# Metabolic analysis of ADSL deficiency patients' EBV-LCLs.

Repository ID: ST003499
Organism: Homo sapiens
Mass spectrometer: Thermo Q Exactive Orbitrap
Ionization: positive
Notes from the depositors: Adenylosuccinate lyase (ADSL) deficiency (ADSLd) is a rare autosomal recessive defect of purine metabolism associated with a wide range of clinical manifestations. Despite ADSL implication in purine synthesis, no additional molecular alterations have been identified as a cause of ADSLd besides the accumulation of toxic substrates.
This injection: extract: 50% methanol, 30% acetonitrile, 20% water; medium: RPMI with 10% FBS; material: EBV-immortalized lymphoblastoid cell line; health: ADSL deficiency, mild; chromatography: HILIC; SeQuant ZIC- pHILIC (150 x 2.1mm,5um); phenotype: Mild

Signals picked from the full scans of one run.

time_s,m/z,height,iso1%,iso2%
438,273.134,8.7e4,-,-
438,242.139,8.4e4,-,-
438,453.398,7.6e4,-,-
439,128.071,7.0e5,-,-
439,249.135,3.1e5,-,-
439,119.049,1.4e5,-,-
439,780.633,1.2e5,-,-
439,102.068,1.1e5,-,-
439,232.127,1.1e5,-,-
439,611.184,9.8e4,-,-
439,72.081,7.7e4,-,-
440,162.133,4.8e5,-,-
440,610.183,1.5e5,-,-
440,139.050,1.5e5,-,-
440,90.055,1.2e5,-,-
440,240.171,1.1e5,-,-
440,118.065,1.1e5,-,-
440,254.139,1.1e5,-,-
440,395.356,9.2e4,-,-
440,98.071,8.4e4,-,-
440,338.161,7.8e4,-,-
440,497.424,7.7e4,-,-
442,114.055,1.7e5,-,-
442,150.055,1.4e5,-,-
442,248.150,1.0e5,-,-
442,153.066,8.9e4,-,-
442,218.102,7.8e4,-,-
443,190.098,3.4e5,-,-
443,98.984,2.5e5,-,-
443,223.108,1.7e5,-,-
443,156.138,1.7e5,-,-
443,167.106,1.3e5,-,-
443,196.097,1.1e5,-,-
443,200.059,9.3e4,-,-
443,149.071,9.2e4,-,-
443,401.248,8.0e4,-,-
444,315.158,3.7e5,-,-
444,122.086,2.8e5,-,-
444,380.337,2.0e5,-,-
445,162.170,5.1e5,-,-
